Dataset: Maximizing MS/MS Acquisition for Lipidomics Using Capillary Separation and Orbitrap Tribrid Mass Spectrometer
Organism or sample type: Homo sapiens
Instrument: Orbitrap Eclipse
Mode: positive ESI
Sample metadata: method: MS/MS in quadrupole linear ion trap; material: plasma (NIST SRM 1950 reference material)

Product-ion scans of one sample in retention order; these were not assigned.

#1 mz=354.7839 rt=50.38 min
strong (>30%): 354.7830
medium (5-30%): 73.0780 91.0100 284.9741 302.8450
weak (<5%): 105.0940 268.7231 269.0540 286.9280 303.3201 338.7910

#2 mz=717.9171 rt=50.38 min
strong (>30%): 87.9870
medium (5-30%): 184.0030 358.9140 386.7650 399.8040 403.7001 426.4201 444.8760 483.7200 515.4531 525.8320 553.9180 567.9250 596.2300

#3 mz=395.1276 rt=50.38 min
strong (>30%): 56.9200 85.0531 121.0950 197.0260 225.1310 301.0680
medium (5-30%): 71.0390 81.0330 123.1080 271.2230 317.1440 335.0581 352.6530 377.3870

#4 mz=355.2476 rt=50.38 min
strong (>30%): 56.9680 73.0670 90.9851 284.9710 285.9810
medium (5-30%): 74.0160 88.1231 92.0061 102.1240 161.0890 176.1221 249.0870 250.0951 269.8930

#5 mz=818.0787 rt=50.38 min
strong (>30%): 184.1560 227.1050 356.9140 426.4850 468.8830 484.8880 510.9420 526.2310 552.9531 585.1461
medium (5-30%): 185.1160 384.6650 541.6620 757.9941

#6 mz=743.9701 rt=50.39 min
strong (>30%): 88.1170 286.2801 456.7701 498.8920 513.7761 540.9030 622.8810
medium (5-30%): 184.0150 413.8720 471.0701 471.8050 527.7600 604.4930 621.9140

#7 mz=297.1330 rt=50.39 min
strong (>30%): 226.9830
medium (5-30%): 54.9060 56.9421 69.0540 73.0011 80.9550 83.0341 90.9810 92.9900 225.1050 226.0350 229.0090 281.1330 282.9830

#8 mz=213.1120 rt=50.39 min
strong (>30%): 54.9291 56.9810 68.9931 99.0220 111.1000 141.0200
medium (5-30%): 67.0590 83.0720 97.0130 107.0110 121.0461 126.0170 139.0410 157.0541

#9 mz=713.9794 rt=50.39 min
strong (>30%): 354.6580 355.0431 382.9210 424.9220 439.8260 466.9600 508.7450 509.0970 540.8171 576.9100 604.0210
medium (5-30%): 481.9570 512.9870 589.7620

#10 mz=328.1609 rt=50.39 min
strong (>30%): 221.1330 224.9630 238.9951
medium (5-30%): 57.0550 91.0200 98.9190 102.0790
weak (<5%): 69.0680 71.0721 88.0890 148.9780 226.8890 230.0780 233.9911

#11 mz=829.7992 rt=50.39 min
strong (>30%): 523.6010 570.6340
medium (5-30%): 184.0160 225.2391 646.5261
weak (<5%): 97.1111 113.0331 147.0140 385.1860

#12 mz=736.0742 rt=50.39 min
strong (>30%): 73.9870 425.9310 440.7801 467.7511 496.8950 509.8571 524.7841 551.9061
medium (5-30%): 399.6771 510.6771 523.7940 526.7840 534.7801 658.1620

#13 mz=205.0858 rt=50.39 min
strong (>30%): 87.9670 107.0150 114.9710 122.1480 132.9990 149.0860 150.0800 159.9771 163.9640 178.1010 188.0860 191.0020
medium (5-30%): 69.0190 109.1411

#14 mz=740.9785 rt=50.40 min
strong (>30%): 101.9720 183.9621 535.8441 617.6560
medium (5-30%): 185.0200 185.8211 409.6631 429.0090 444.7090 536.1680 556.9530 579.0410 698.9061 723.1890

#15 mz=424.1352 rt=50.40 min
strong (>30%): 99.0601
medium (5-30%): 100.9700 101.9390 123.1320 353.3920 353.8651 355.8361
weak (<5%): 88.0790 239.2171 254.9981 351.9250 352.2320 381.7870 382.3141

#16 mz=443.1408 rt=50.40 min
strong (>30%): 203.0930
medium (5-30%): 56.9050 71.0151 139.0771 185.0910
weak (<5%): 121.0630 148.9691 166.9750 221.0540 239.0490 240.0970 315.1990 373.7810

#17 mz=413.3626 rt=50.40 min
strong (>30%): 102.1340 357.8450
medium (5-30%): 56.9461 70.9230 83.0100 88.0071 111.0471 129.0601 189.1851 255.1831 267.3000 354.7340 355.7520 357.3910

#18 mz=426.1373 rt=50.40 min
strong (>30%): 203.0500
medium (5-30%): 56.9190 71.0971 121.0731 139.1221 185.1131 356.7640
weak (<5%): 81.0900 97.1000 149.0680 157.1591 167.0560 203.9280 384.8871

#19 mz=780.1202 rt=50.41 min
strong (>30%): 88.1020 184.0551 550.9240 597.5340
medium (5-30%): 86.0791 102.0490 146.9960 403.6781 424.7671 466.7881 555.9380 581.6971 583.0980 721.4971

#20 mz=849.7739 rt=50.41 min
strong (>30%): 550.4860 575.5541 576.5941
medium (5-30%): 71.0090 83.0571 135.0810 149.0830 184.0381 263.1260 549.5580 551.3160 552.5161 577.4451 578.3950

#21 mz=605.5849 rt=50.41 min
strong (>30%): 80.9910 95.0670 109.0441 299.2661 570.5491
medium (5-30%): 66.9571 68.9960 83.1060 85.0400 134.9911 153.1300 202.0320 265.2591 403.7401

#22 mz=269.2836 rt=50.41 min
strong (>30%): 99.0571
medium (5-30%): 54.9600 57.0150 83.0421
weak (<5%): 69.0130 70.9830 81.0500 95.0010 97.0291 109.0781 111.0741 135.1151 209.1280 213.0780

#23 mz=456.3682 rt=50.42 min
strong (>30%): 88.0691 231.0500 356.7660
medium (5-30%): 84.9701 117.0731 184.2160 213.1290 228.2480 245.1591 358.6850 387.0691 402.9380 419.7460 438.2290

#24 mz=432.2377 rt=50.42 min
strong (>30%): 119.1190 135.0981
medium (5-30%): 69.0351 73.0550 98.9360 102.1260 129.0300 415.1011
weak (<5%): 73.9770 87.9620 147.0490 281.1631 361.8360 414.0861

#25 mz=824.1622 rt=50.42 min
strong (>30%): 453.1771 525.8730 552.9580 584.8600
medium (5-30%): 172.8110 354.8320 468.8670 469.2480 499.7750 518.6901 552.5560 553.5580 555.8470 641.5641

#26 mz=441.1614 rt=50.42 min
strong (>30%): 88.0590 99.0220
medium (5-30%): 58.9430 59.9700 74.0520 101.0430 102.0870 175.0421 352.2930 353.1050 357.7370 372.0340 373.7260 399.9890

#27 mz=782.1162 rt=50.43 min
strong (>30%): 184.0461
medium (5-30%): 510.9710 525.8571 552.9760 584.9340
weak (<5%): 85.9980 426.8371 468.9001 510.3690 585.3741 599.6020

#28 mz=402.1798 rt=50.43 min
strong (>30%): 99.0540 100.0981 222.1080 224.9971 225.9360 240.0470 296.0930
medium (5-30%): 73.0450 166.9910 171.1990 221.0760 239.0520 295.0471 314.1310

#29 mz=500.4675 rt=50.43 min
strong (>30%): 73.9801 102.1150
medium (5-30%): 58.9720 117.0860 402.7590
weak (<5%): 56.9030 284.2870 356.9181 358.6660 375.9230 384.8921 444.3680 467.0351 473.7010

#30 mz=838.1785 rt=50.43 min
strong (>30%): 184.0941 552.9980 585.1050
medium (5-30%): 245.0360 425.3511 509.7320 510.7140 525.9320 551.9690 558.0170 564.5760 584.7360 620.4510 792.2861

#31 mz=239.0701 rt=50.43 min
strong (>30%): 91.0500 102.1080 221.0310
medium (5-30%): 56.9310 67.0060 68.8910 73.0620 88.9601 97.0630 105.0130 132.9580 161.0581 163.0320 183.0121

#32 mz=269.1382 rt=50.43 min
strong (>30%): 56.9341 71.0050 99.1280 100.0670 158.1810
medium (5-30%): 69.0960 82.9741 85.0750 88.0050 109.1210 186.1081 196.1940 228.1031 251.9820

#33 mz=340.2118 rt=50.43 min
strong (>30%): 56.9470 69.0630 71.0070 114.0991 147.1821 165.0560 213.0020 227.0390 249.0820 267.1320
medium (5-30%): 58.9100 102.1180 122.9641 221.0391

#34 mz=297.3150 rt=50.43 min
strong (>30%): 227.0330
medium (5-30%): 56.9880 69.0260 73.0250 81.0070 83.0400 85.0671 91.1151 92.9701 224.9150 225.9991 229.0260 280.9590 282.9500

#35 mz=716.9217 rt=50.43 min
strong (>30%): 385.8590 427.9171 441.7430 469.8161 484.9490 494.8340 510.8321 511.9211 522.9120 543.9581 565.0040 565.8051 579.8710 607.0820

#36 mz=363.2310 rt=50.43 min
strong (>30%): 57.0261 148.9780
medium (5-30%): 195.1850 250.9990
weak (<5%): 58.9041 59.9950 227.2691 303.3051 317.1551 319.8871 320.9770 328.0140 345.3320 345.8190

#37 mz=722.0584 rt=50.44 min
strong (>30%): 89.0170 184.2030 324.8980 402.8771 421.1710 445.6660 470.8750 483.0970 487.2760 512.8141 519.2860 555.1390 587.0620 675.6321

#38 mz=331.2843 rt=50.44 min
strong (>30%): 99.0210
medium (5-30%): 56.9921 69.0500 71.0031 72.9731 80.9730 85.0510 91.0440 95.0841 97.0810 123.1640 148.9531 271.1760 313.3040

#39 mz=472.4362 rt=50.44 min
strong (>30%): 56.9791 74.0770 231.1430 356.7251 412.1780 431.0341 441.3300 454.5420
medium (5-30%): 93.0351 102.9950 385.3411 398.3900 414.2530 428.0760

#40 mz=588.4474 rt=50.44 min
strong (>30%): 88.0461
medium (5-30%): 88.9940 111.0971 121.1391 123.1480 174.9470 203.2511 299.1931 357.1951 402.8750 500.4010 512.8650 516.4891 570.6230

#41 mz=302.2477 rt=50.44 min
strong (>30%): 99.0581
medium (5-30%): 54.9340 56.9410 212.9980
weak (<5%): 68.9860 85.0330 93.0081 105.0560 108.9750 123.0220 125.0771 141.0360 149.1220 163.0630

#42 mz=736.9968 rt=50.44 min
strong (>30%): 102.0780 552.9990
medium (5-30%): 88.1090 357.0060 399.8930 426.9560 441.8071 468.7840 483.9701 510.9971 526.0121 584.8150 585.2430 658.8270

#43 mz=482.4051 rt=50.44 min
strong (>30%): 56.8970 88.9960 97.0760 133.0100 176.9180 283.2030 354.9261 370.6940 398.7210
medium (5-30%): 88.1130 102.0041 111.0450 141.9910 440.2040

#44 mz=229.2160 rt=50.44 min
strong (>30%): 100.0630
medium (5-30%): 54.9101 56.9481 68.9980 83.0050 87.9860 95.0970 108.0871 114.0080 115.0360 151.0360
weak (<5%): 66.9440 96.9920 109.1240

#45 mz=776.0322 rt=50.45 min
strong (>30%): 426.7361 468.8930 511.0041 514.7960 542.9380 578.9790 715.9901
medium (5-30%): 384.9280 399.6910 400.7710 483.7290 527.0440 591.9350 606.0010

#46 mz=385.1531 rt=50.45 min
strong (>30%): 222.9691 225.0910 227.0680 241.0630 358.6760
medium (5-30%): 73.0151 149.0990 167.0591 221.0621 225.8930 229.0820 239.0020 298.3290 301.0500

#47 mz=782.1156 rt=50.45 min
strong (>30%): 184.0520
medium (5-30%): 88.0950 185.0200 554.9820
weak (<5%): 86.0500 89.0221 485.8670 511.7210 512.9210 527.9271 586.9130 587.2880

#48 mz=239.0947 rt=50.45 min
strong (>30%): 91.0680 102.1010 222.1040
medium (5-30%): 55.0141 57.0221 72.9150 91.9930 97.0221 138.1160 142.0200 184.1520 193.9521 212.1590 223.0571

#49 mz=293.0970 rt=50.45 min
strong (>30%): 101.0800 122.9761
medium (5-30%): 56.8970 58.9791 71.0320 95.0660 108.9591 137.1381 148.9990 197.0980 209.1780 275.1340
weak (<5%): 192.9970 247.2460

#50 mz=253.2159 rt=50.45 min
strong (>30%): 57.0360 95.0510 98.9660 141.0520 197.1231
medium (5-30%): 69.0361 80.9100 97.1180 109.0950 123.0830 151.0750 179.1070 229.0030 235.0800

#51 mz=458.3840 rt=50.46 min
strong (>30%): 102.1050 127.0121 164.9961 198.9991 308.3251 315.0551
medium (5-30%): 89.0850 153.1740 202.8910 272.0540 311.2301 340.0341 358.7920 456.1120

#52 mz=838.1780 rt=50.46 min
strong (>30%): 184.0900 553.9390
medium (5-30%): 92.8891 102.9200 184.9280 478.2790 534.8620 552.9471 557.0261 575.1320 588.7521 598.8931 733.8510 794.9180

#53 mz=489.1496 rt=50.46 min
strong (>30%): 74.0510 105.0440 122.9700 411.0380 418.9751
medium (5-30%): 73.0410 95.0261 119.1410 313.2420 356.7001 400.9010 411.4661 429.1240 460.1551

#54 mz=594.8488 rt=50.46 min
strong (>30%): 356.8081 358.9891 384.7940 400.8701 409.0821 443.7190 463.7581 471.0691 484.9361 512.8650
medium (5-30%): 400.4340 428.6510 429.1480 499.7170

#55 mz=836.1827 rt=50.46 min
strong (>30%): 184.0940
medium (5-30%): 298.9380 299.3320 301.1120 357.0130 358.0601 358.8880 383.8181 385.7140 523.8970 550.8220 583.0300 593.1800 777.4800

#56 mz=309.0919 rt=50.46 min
strong (>30%): 59.0160 123.0191
weak (<5%): 69.0020 81.0960 83.0950 111.0501 121.1171 191.0050 193.1970 213.1221 221.0531 235.1630 249.2010 291.3270

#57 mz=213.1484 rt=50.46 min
strong (>30%): 54.9390 56.9450 69.0881 140.9970
medium (5-30%): 70.9950 82.9811 94.9740 96.9780 99.0591 108.9841 111.0260 126.0640 143.0721 157.0741

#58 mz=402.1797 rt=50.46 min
strong (>30%): 56.9800 70.9921 102.1171 149.0591 223.1740 224.1700 226.0191 226.9730 228.0820 240.1700 242.0421 297.1410 298.0451 300.1981

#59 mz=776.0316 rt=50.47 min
strong (>30%): 102.1011 428.7650 512.9600 516.7840 544.9910 580.7811 717.9681
medium (5-30%): 386.8581 470.6970 471.0670 485.9820 511.9490 593.8200 608.0300

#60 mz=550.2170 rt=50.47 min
strong (>30%): 384.7460 426.8290 468.7890
medium (5-30%): 221.0830 223.0450 239.1170 240.0650 240.9971 357.0020 510.9280
weak (<5%): 222.0780 225.0120 383.7590 425.7930

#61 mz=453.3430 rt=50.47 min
strong (>30%): 435.4210
medium (5-30%): 81.0010 163.0130 210.0781 225.9340 227.2020 285.0991 306.9990 326.3411 326.7251 369.0150 379.1330 393.1420 417.8061

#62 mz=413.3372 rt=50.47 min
strong (>30%): 102.1200
medium (5-30%): 56.8910 71.0090 85.0421 111.0181 128.9550 146.9830 191.1830 267.2720 353.1790 356.2750 362.2460 367.1750 377.2070

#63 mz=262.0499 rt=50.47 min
strong (>30%): 99.0541 160.1030 178.0420
medium (5-30%): 57.0450 110.9591 115.0470 123.0040 158.9370 171.9701 189.9220 204.1231 216.0420 220.2291 245.2070

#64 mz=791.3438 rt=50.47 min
strong (>30%): 102.0660 183.9820
medium (5-30%): 120.9771 137.0090 314.1021 315.1950 464.8321 548.9481 651.5150 775.1810 775.5270
weak (<5%): 124.9011 549.2610 549.8531

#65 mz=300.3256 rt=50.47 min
strong (>30%): 57.0100 71.0110 82.9911 114.0961 174.1631 282.0860 283.9360
medium (5-30%): 85.0500 89.0771 95.0861 96.9980 149.1110 164.9260 239.9940

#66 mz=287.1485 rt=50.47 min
strong (>30%): 69.0291 99.1310 111.0940
medium (5-30%): 56.9580 73.0300 80.9990 83.0630 94.9671 123.1400 135.0700 147.1091 161.0350 174.9940 269.3150

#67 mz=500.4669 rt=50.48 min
strong (>30%): 74.1091 102.0880
medium (5-30%): 75.0600 88.0850 202.0381 202.9170 247.0050 313.1020 379.0361 445.2360 450.8750 451.1970 459.0851 483.1941

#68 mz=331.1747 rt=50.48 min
strong (>30%): 98.9960 228.9730
medium (5-30%): 54.9611 68.9750 71.0180 72.9950 81.1100 83.1141 90.9610 95.0410 108.0630 161.1020 271.0800 313.2230

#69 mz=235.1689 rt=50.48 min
strong (>30%): 57.0140 58.9910 68.9730 80.9901 95.0830 96.9990 107.1100 121.0110 149.0840 161.1490 163.0481 180.9310 219.0740 220.0920

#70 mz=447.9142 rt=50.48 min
strong (>30%): 99.0240 208.9190 211.0581 320.8631 361.9641
medium (5-30%): 73.0180 88.0811 91.0670 148.9630 166.8931 343.7490 360.0530 430.7570 432.3210

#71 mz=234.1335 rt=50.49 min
strong (>30%): 110.9970 155.0031 172.9521 217.1340
medium (5-30%): 54.9190 56.9111 71.0270 82.9470 89.0991 101.0991 129.0581 177.8780 206.1150 215.8990

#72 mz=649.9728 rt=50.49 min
strong (>30%): 423.8200 465.7260 507.8200 550.0200 582.0600
medium (5-30%): 102.0780 381.9680 414.9490 441.7100 480.8230 499.1200 512.8290 522.8431 525.7700

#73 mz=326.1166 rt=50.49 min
strong (>30%): 242.0950
medium (5-30%): 56.9790 58.9491 71.0130 95.0640 121.0910 241.7391
weak (<5%): 85.0970 88.0330 117.0400 147.0001 175.0781 183.1270 283.9780

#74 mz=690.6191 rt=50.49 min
strong (>30%): 369.3670 370.3530 423.8400 550.0370
medium (5-30%): 109.0541 135.0870 184.1770 215.0930 422.4110 435.7821 507.9590 549.6830 560.1490 628.9940

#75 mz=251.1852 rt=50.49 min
strong (>30%): 57.0520 59.0060 59.9320 101.0270 196.0930 235.1670
medium (5-30%): 88.0470 98.9050 148.9540 149.9231 207.1341 224.0791 233.8310 234.2450

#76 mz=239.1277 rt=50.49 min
strong (>30%): 73.0510 90.9331 102.1350 105.0120 221.0491
medium (5-30%): 57.0240 58.9880 71.0070 80.9840 88.9961 95.0081 122.9881 149.1420 163.1310

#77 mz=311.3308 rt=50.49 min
strong (>30%): 221.1360 224.9700 239.0280
medium (5-30%): 56.9060 69.0951 71.0180 72.9331 83.0790 91.0581 226.9061
weak (<5%): 96.9690 101.1150 109.0680 125.0740

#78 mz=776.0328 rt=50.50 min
strong (>30%): 88.0780 512.8441 513.9120 581.8630 718.8660
medium (5-30%): 369.4250 471.9290 482.8550 516.7841 545.8670 607.1170 608.8860 719.3691 760.7660

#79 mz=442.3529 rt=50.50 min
strong (>30%): 99.0210 353.0210
medium (5-30%): 58.9570 60.0080 68.9500 100.0731 117.1110 130.0571 275.1041 300.2650 353.3790 356.7201 382.3690 425.8130

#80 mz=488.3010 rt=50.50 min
strong (>30%): 74.0611 102.0431
medium (5-30%): 88.0331 103.0600 119.0960 123.0730 126.9850 141.9830 203.0071 327.0391 327.3900 470.1830
weak (<5%): 252.3081 470.9380

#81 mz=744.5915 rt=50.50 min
strong (>30%): 184.1240 603.6400
medium (5-30%): 413.7191 455.7590 471.0100 511.8271 512.8070 539.8481 540.1660 580.0071 621.8640 702.9601
weak (<5%): 412.8000 469.6501

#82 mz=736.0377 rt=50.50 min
strong (>30%): 102.1340
medium (5-30%): 74.0650 88.1150 383.7780 425.7991 467.8760 482.7620 509.8320 524.3641 524.9800 551.8280 552.1850 618.9970 627.4761

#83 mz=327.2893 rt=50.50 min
strong (>30%): 98.9600
medium (5-30%): 57.0350 67.0410 85.0560 95.0190 152.0180 153.0341 174.9371 228.0450 229.1300 233.0860 241.9190 250.9430 309.1201

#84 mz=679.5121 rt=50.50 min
strong (>30%): 209.1541 661.5450
medium (5-30%): 184.0731 210.1551 313.9310 336.2370 435.3891 452.4660 511.2310 513.6810 514.0060 552.4110 555.9410 643.5540

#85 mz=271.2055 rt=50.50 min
strong (>30%): 54.9640 57.0121 87.9771 95.1031 109.1030 130.0910 142.0550 228.9821
medium (5-30%): 69.0200 71.1011 99.0090 147.0640 187.1011 201.1600

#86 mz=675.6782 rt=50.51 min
strong (>30%): 183.9921 369.3810 383.8410 425.7950 467.9221 509.9991 524.9940 551.9830
medium (5-30%): 147.1481 355.7321 399.0340 440.7730 482.9260 583.9091

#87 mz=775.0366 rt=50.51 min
strong (>30%): 314.3150 315.3060 483.0001 509.7900 510.1371 513.8090 541.9050 577.9630 605.0320 715.0120
medium (5-30%): 425.7640 468.0310 551.9731 590.8090

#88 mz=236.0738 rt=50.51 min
strong (>30%): 56.9201 140.9740 180.0001 219.0560
medium (5-30%): 55.9390 57.9481 58.9810 94.9600 102.0730 104.0731 135.1260 158.9231 179.1100 218.2261

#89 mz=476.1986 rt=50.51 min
strong (>30%): 88.1021 102.0800 142.0600 148.9640 225.9790 227.0511 228.1010 241.1070 296.1011 297.0480 298.0110 300.9950 301.9450 372.1330

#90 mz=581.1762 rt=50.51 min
strong (>30%): 353.7720 423.8410 465.8670 507.8240
medium (5-30%): 122.8321 197.0711 198.0310 353.4390 396.8500 412.0890 412.4000 480.9310 508.3820 550.0520

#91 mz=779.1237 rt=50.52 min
strong (>30%): 88.1100 102.0221 471.7960 502.6741 514.0131 517.2680 554.8391 567.3331 568.1210 581.8130 582.2870 594.8430 608.8921 718.9401
